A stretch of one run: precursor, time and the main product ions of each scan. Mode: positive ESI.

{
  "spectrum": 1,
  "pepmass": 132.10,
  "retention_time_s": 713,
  "masses": [55.9330, 56.9337, 62.9296, 62.9858, 71.9299, 72.9278, 72.9382, 73.9360, 89.9391, 90.9003, 90.9421, 103.9536, 117.0615],
  "heights": [6, 12, 100, 10, 37, 17, 79, 18, 35, 23, 19, 12, 17]
}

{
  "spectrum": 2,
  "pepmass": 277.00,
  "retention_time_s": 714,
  "masses": [79.0535, 128.0625, 215.1389, 217.1238, 235.1665, 259.1331, 259.1702],
  "heights": [3, 3, 17, 13, 9, 100, 40]
}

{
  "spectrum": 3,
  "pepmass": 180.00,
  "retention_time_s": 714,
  "masses": [107.0454, 120.9472],
  "heights": [100, 64]
}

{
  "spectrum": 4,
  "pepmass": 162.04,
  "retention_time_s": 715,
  "masses": [70.0644, 72.9371, 73.0277, 116.0692, 116.0781],
  "heights": [8, 3, 100, 37, 8]
}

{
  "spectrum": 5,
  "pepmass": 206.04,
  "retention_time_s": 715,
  "masses": [148.0763],
  "heights": [100]
}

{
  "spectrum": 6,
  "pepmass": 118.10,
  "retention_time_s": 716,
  "masses": [55.9344, 56.0481, 57.8880, 58.0640, 59.0735, 59.9296, 61.9270, 71.9289, 72.9372, 76.9323, 89.9398],
  "heights": [15, 5, 4, 100, 17, 6, 2, 22, 62, 12, 10]
}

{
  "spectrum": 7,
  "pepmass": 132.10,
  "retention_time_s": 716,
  "masses": [55.9354, 56.9334, 61.9254, 62.9298, 71.9292, 71.9543, 72.9355, 73.9364, 89.9356, 90.9012, 90.9360, 90.9440, 103.9538],
  "heights": [15, 3, 5, 50, 39, 6, 100, 68, 26, 39, 7, 7, 5]
}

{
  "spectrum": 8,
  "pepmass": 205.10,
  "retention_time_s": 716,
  "masses": [79.0522, 114.9656, 129.0676, 131.0832, 145.0908, 159.1248],
  "heights": [26, 94, 100, 34, 71, 37]
}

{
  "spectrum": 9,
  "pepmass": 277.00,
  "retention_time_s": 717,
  "masses": [79.0528, 84.9587, 235.1709, 259.1229, 259.1330],
  "heights": [15, 15, 25, 20, 100]
}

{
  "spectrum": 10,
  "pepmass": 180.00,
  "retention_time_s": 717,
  "masses": [77.0370, 78.0414, 108.0422, 108.0744],
  "heights": [42, 42, 100, 100]
}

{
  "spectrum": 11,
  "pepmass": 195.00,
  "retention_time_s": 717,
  "masses": [55.0512, 65.0393, 67.0518, 77.0408, 79.0528, 91.0566, 95.0472, 107.0884, 109.1085, 121.0295, 122.9690, 149.0553, 159.1168, 163.0748, 167.0687, 177.1217],
  "heights": [13, 9, 18, 25, 20, 32, 17, 6, 12, 19, 19, 14, 14, 22, 100, 68]
}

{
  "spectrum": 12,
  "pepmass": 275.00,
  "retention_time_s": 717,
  "masses": [55.0507, 55.0553, 67.0572, 69.0707, 83.0826, 97.0978, 107.0898, 125.0950, 129.0739, 153.0951, 167.0094, 167.0824, 171.1008, 201.0852, 229.1360, 257.1757, 258.1734],
  "heights": [3, 9, 5, 19, 3, 9, 5, 35, 6, 2, 4, 4, 70, 14, 5, 100, 3]
}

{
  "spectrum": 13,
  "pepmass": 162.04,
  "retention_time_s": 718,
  "masses": [70.0658, 73.0292, 98.9587, 116.0695, 134.0638, 144.0659, 146.0959],
  "heights": [18, 100, 4, 31, 8, 9, 9]
}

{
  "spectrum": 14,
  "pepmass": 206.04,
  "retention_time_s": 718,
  "masses": [73.0260, 79.0524, 107.0295],
  "heights": [32, 100, 78]
}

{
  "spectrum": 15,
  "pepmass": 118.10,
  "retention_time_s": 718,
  "masses": [55.0561, 55.9345, 56.9410, 57.9327, 58.0652, 59.0732, 59.9290, 71.9296, 72.9377, 76.9325, 89.9406, 100.9428],
  "heights": [2, 35, 7, 3, 100, 32, 4, 39, 77, 11, 22, 6]
}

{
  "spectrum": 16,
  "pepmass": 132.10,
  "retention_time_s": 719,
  "masses": [55.9337, 56.9318, 62.9289, 71.9271, 72.9313, 72.9371, 73.9377, 89.9411, 90.9016, 90.9443, 103.9563, 113.9573],
  "heights": [7, 27, 66, 34, 30, 100, 39, 29, 41, 17, 27, 68]
}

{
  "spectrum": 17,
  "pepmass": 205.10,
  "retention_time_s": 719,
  "masses": [79.0560, 80.9640, 115.0551, 149.0234, 175.0811],
  "heights": [34, 8, 28, 100, 11]
}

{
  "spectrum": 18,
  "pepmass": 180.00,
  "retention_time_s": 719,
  "masses": [106.0678],
  "heights": [100]
}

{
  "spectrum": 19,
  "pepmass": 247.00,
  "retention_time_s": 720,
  "masses": [55.0543, 97.0990, 109.0974, 119.0825, 121.0678, 124.0864, 124.9731, 127.0822, 158.9751, 171.0955, 172.9816, 187.1480, 219.1306, 220.1401, 229.0130, 229.1404, 229.1714],
  "heights": [23, 9, 16, 13, 17, 17, 13, 13, 24, 8, 20, 16, 11, 17, 23, 100, 90]
}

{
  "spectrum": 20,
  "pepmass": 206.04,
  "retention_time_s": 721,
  "masses": [57.0721, 67.0510, 91.0533, 93.0569, 119.0398, 123.0295, 137.0454, 147.0705, 149.0410, 165.0743, 193.0673, 193.0766],
  "heights": [4, 14, 22, 17, 13, 33, 100, 11, 22, 23, 41, 49]
}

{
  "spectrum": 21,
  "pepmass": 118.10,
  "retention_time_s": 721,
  "masses": [55.9342, 58.0642, 59.0731, 59.9299, 61.9266, 71.9302, 72.9364, 76.9270, 76.9351, 89.9375],
  "heights": [20, 100, 20, 8, 3, 23, 69, 3, 8, 18]
}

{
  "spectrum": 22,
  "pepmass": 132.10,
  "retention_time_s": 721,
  "masses": [56.9368, 61.9266, 62.9285, 71.9270, 72.9350, 72.9451, 73.9378, 89.9448, 103.9588, 113.9630],
  "heights": [16, 11, 78, 47, 88, 18, 51, 20, 14, 100]
}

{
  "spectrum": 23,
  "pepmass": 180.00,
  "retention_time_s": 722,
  "masses": [91.0499, 98.9734, 108.0837, 138.9738],
  "heights": [30, 32, 44, 100]
}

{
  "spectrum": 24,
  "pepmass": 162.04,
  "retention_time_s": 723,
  "masses": [70.0677, 72.0444, 73.0281, 88.0735, 98.9591, 99.9699, 116.0718, 126.9746],
  "heights": [15, 4, 100, 5, 5, 16, 43, 4]
}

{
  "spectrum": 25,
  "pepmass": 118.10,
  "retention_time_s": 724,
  "masses": [55.9335, 58.0649, 59.0728, 59.9297, 71.9286, 72.9370, 76.9332, 89.9409],
  "heights": [21, 100, 21, 12, 31, 63, 12, 16]
}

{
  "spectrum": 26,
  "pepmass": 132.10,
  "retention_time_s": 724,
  "masses": [55.9368, 62.9281, 62.9823, 71.9306, 72.9344, 72.9438, 73.9376, 89.9398, 90.9056, 90.9402, 103.9534, 113.9582],
  "heights": [6, 100, 13, 46, 68, 10, 51, 27, 16, 38, 63, 48]
}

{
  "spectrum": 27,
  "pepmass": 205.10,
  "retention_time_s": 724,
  "masses": [55.0559, 77.0389, 91.0520, 117.0645, 118.0624, 119.0876, 149.0269, 176.0768],
  "heights": [20, 23, 56, 57, 100, 57, 48, 70]
}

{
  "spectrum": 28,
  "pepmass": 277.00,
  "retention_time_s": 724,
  "masses": [57.0746, 77.0370, 79.0553, 91.0551, 147.0838, 163.1131, 174.9669, 192.0143, 259.1278, 259.1744],
  "heights": [2, 4, 6, 5, 6, 2, 7, 7, 100, 8]
}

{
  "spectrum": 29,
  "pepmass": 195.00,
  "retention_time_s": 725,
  "masses": [55.0182, 69.0354, 77.0377, 79.0533, 81.0682, 91.0575, 95.0480, 121.0256, 121.0329, 121.0698, 125.0520, 125.0630, 136.0451, 139.0726, 147.0466, 149.0562, 149.0708, 149.1346, 163.0716, 167.0741, 167.1562, 177.1296],
  "heights": [32, 24, 37, 38, 45, 51, 83, 63, 16, 23, 12, 36, 33, 42, 9, 26, 17, 35, 100, 9, 28, 66]
}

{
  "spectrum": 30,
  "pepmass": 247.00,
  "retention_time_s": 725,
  "masses": [55.0538, 97.1027, 103.0510, 125.0943, 129.0724, 141.0941, 145.1026, 159.1185, 171.1076, 187.0972, 201.0992, 211.1574, 215.0929, 218.8891, 229.1403, 229.1625],
  "heights": [15, 44, 20, 6, 17, 24, 24, 13, 59, 100, 7, 29, 22, 37, 88, 30]
}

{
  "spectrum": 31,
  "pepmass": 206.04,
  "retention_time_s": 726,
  "masses": [118.0588],
  "heights": [100]
}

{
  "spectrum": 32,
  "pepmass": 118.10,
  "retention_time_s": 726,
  "masses": [55.9352, 58.0653, 58.9414, 59.0729, 59.9320, 61.9278, 71.9282, 72.9369, 76.9333, 89.9387],
  "heights": [32, 100, 4, 34, 13, 4, 21, 77, 19, 8]
}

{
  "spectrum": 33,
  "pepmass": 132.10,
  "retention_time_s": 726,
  "masses": [55.9326, 61.9267, 62.9288, 62.9837, 71.9278, 72.9364, 73.9343, 89.9388, 90.9046, 103.9531],
  "heights": [15, 10, 91, 15, 74, 100, 25, 43, 49, 53]
}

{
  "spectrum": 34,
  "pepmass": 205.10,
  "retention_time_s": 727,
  "masses": [91.0527, 109.0984, 117.0670, 144.0954, 145.1028, 146.0668, 159.1237, 177.1293],
  "heights": [28, 21, 64, 36, 48, 60, 100, 26]
}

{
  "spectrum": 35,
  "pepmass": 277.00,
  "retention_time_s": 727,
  "masses": [91.0527, 117.0632, 147.0854, 165.0951, 189.0965, 199.0308, 207.0142, 231.0910, 235.1254, 235.1319, 236.0148, 259.0825, 259.1299],
  "heights": [3, 2, 5, 7, 3, 5, 6, 11, 3, 8, 5, 3, 100]
}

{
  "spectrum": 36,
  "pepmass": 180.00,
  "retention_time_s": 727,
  "masses": [56.9597, 59.9287],
  "heights": [100, 51]
}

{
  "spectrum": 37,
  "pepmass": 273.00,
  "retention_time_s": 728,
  "masses": [97.1027, 103.0555, 119.0892, 129.0710, 142.0811, 145.0603, 163.0742, 178.1010, 228.1935, 254.8704, 255.1099, 255.1341],
  "heights": [24, 12, 39, 7, 7, 29, 99, 24, 95, 10, 38, 100]
}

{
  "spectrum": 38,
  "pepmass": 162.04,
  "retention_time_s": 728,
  "masses": [70.0646, 73.0280, 77.0391, 99.9689, 116.0695, 126.9660, 131.0728, 144.0691, 146.1018],
  "heights": [23, 100, 4, 26, 49, 2, 5, 5, 8]
}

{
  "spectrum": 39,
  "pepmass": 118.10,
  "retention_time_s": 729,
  "masses": [55.0530, 55.9343, 58.0645, 59.0737, 59.9303, 71.9281, 72.9366, 76.9326, 89.9411, 91.0533],
  "heights": [3, 17, 100, 32, 8, 32, 36, 7, 26, 2]
}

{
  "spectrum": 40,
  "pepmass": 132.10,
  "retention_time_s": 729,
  "masses": [55.9355, 56.9332, 61.9272, 62.9280, 62.9774, 62.9853, 71.9279, 71.9347, 72.9303, 72.9393, 73.9376, 86.0612, 89.9392, 90.9021, 90.9388],
  "heights": [19, 11, 11, 100, 7, 19, 20, 12, 24, 48, 16, 4, 7, 34, 18]
}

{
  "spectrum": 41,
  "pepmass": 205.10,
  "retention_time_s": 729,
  "masses": [67.0548, 79.0550, 91.0486, 91.0562, 117.0738, 130.9218, 149.0287, 159.0786, 188.0700],
  "heights": [31, 58, 31, 31, 47, 100, 13, 41, 15]
}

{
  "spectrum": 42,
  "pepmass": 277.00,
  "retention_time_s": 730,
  "masses": [105.0678, 171.1211, 235.1298, 247.0430, 259.1318, 259.1723],
  "heights": [7, 5, 10, 8, 100, 2]
}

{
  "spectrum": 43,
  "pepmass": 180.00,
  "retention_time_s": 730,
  "masses": [96.9789],
  "heights": [100]
}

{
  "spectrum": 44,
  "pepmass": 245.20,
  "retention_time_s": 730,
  "masses": [69.0679, 81.0700, 97.1040, 181.1848, 227.1660, 227.1809],
  "heights": [11, 24, 26, 54, 40, 100]
}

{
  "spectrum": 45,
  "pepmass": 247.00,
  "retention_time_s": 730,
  "masses": [55.0533, 67.0516, 69.0667, 97.1054, 131.0833, 171.1003, 201.0892, 204.0717, 205.8571, 229.0816, 229.1265, 229.1413, 229.1494],
  "heights": [40, 11, 16, 26, 61, 65, 9, 38, 28, 10, 45, 72, 100]
}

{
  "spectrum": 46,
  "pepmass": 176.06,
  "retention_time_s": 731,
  "masses": [176.0770, 176.1097],
  "heights": [100, 25]
}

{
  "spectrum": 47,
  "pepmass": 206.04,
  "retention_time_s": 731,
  "masses": [206.1083, 206.1499],
  "heights": [100, 67]
}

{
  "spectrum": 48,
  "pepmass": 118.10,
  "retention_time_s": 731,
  "masses": [55.9344, 56.9420, 58.0651, 59.0730, 59.9321, 61.9263, 71.9271, 72.9366, 76.9324, 89.9401],
  "heights": [18, 3, 100, 32, 7, 4, 25, 69, 21, 10]
}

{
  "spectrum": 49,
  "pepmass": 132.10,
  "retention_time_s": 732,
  "masses": [55.9354, 56.9357, 61.9289, 62.9281, 71.9290, 72.9336, 73.9385, 85.9434, 89.9374, 90.8958, 90.9402, 103.9580, 113.9585],
  "heights": [29, 5, 35, 100, 49, 99, 22, 6, 30, 46, 37, 46, 41]
}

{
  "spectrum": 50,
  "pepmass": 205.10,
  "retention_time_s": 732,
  "masses": [55.9357, 79.0555, 91.0573, 105.0808, 119.0909, 123.0787, 129.0750, 143.0881, 149.0296, 159.1151],
  "heights": [16, 26, 100, 8, 32, 8, 17, 18, 18, 37]
}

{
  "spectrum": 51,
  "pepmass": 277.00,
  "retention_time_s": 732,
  "masses": [55.0540, 95.0887, 109.0988, 137.0634, 161.0969, 179.0847, 199.0328, 199.1473, 258.3094, 259.1347, 259.1671],
  "heights": [5, 5, 3, 12, 13, 5, 2, 5, 3, 100, 8]
}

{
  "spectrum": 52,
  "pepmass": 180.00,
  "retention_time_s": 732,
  "masses": [77.0385, 120.9546],
  "heights": [80, 100]
}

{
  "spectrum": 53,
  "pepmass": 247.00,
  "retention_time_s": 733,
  "masses": [83.0828, 97.1050, 121.0995, 125.0934, 171.1003, 187.1474, 201.0242, 201.0842, 229.1431, 229.1569],
  "heights": [9, 7, 6, 25, 13, 27, 28, 14, 100, 23]
}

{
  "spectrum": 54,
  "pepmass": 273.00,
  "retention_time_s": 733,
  "masses": [55.0542, 58.0751, 69.0725, 95.0822, 97.1054, 105.0721, 129.0750, 150.1345, 185.1353, 209.2236, 219.1942, 227.2192, 228.1979, 228.2043, 237.2030, 255.0958, 255.2056, 255.2157, 255.2505],
  "heights": [7, 9, 7, 4, 5, 4, 3, 3, 6, 8, 2, 8, 12, 9, 25, 2, 28, 21, 100]
}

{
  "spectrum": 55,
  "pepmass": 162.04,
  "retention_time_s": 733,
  "masses": [55.9338, 70.0640, 70.0701, 73.0280, 88.0770, 116.0659, 116.0721, 131.0667, 134.0615, 134.0983, 146.0918],
  "heights": [4, 14, 5, 100, 7, 8, 24, 8, 4, 2, 3]
}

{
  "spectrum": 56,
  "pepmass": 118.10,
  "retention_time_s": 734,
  "masses": [55.9351, 57.9309, 58.0650, 58.9459, 59.0721, 59.9296, 61.9266, 71.9278, 72.9367, 76.9314, 89.9379],
  "heights": [16, 6, 100, 3, 13, 9, 9, 18, 48, 7, 24]
}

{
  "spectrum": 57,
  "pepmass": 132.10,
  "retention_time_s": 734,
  "masses": [55.9370, 62.9290, 62.9780, 71.9299, 72.9356, 73.9388, 90.9041, 90.9442, 103.9541],
  "heights": [22, 100, 6, 6, 94, 47, 63, 14, 45]
}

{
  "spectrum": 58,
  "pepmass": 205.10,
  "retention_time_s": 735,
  "masses": [67.0564, 69.0678, 91.0546, 93.0692, 117.0689, 119.0923, 121.1075, 123.0771, 128.0665, 139.0069, 149.0183, 149.0269, 149.1010, 153.0215, 187.1419, 188.0787],
  "heights": [22, 7, 42, 25, 100, 38, 39, 10, 40, 31, 21, 32, 32, 16, 12, 24]
}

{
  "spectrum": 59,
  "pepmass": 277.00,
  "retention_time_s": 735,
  "masses": [57.0715, 79.0492, 81.0703, 91.0579, 110.9966, 117.0700, 133.0615, 137.0583, 150.9683, 235.1751, 259.1324, 259.1715, 259.1865, 261.0834, 261.0948],
  "heights": [3, 4, 3, 2, 4, 2, 10, 18, 3, 6, 100, 7, 10, 3, 7]
}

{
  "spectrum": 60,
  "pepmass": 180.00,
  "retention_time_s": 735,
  "masses": [108.0844, 136.0867, 162.1285],
  "heights": [17, 100, 41]
}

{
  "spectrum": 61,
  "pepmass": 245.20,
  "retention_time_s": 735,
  "masses": [55.0555, 67.0538, 115.0543, 119.0854, 123.0818, 129.0685, 145.1010, 199.1453, 209.1725, 216.8878],
  "heights": [34, 100, 33, 50, 51, 35, 37, 43, 88, 90]
}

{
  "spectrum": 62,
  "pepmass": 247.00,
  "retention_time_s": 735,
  "masses": [79.0504, 97.0977, 105.0757, 115.0516, 119.0823, 119.0939, 124.0848, 125.0929, 130.0767, 137.0567, 143.0872, 145.1044, 171.1084, 173.1299, 229.0793, 229.1125, 229.1434],
  "heights": [4, 7, 9, 7, 7, 5, 6, 13, 8, 8, 8, 5, 18, 12, 10, 14, 100]
}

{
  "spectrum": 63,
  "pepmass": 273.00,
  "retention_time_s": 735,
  "masses": [55.0174, 81.0674, 81.0776, 91.0546, 107.0834, 157.9802, 201.0984, 213.0879, 217.1155, 227.1124, 228.1959, 237.2198, 254.8680, 255.1078, 255.2126, 255.2488],
  "heights": [9, 5, 3, 3, 6, 5, 16, 8, 6, 15, 11, 6, 2, 100, 15, 13]
}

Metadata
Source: Mus musculus
MS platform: ABI Sciex 5600 TripleTOF
Material: serum
Treatment: none (chow diet)
Genotype: wild type
This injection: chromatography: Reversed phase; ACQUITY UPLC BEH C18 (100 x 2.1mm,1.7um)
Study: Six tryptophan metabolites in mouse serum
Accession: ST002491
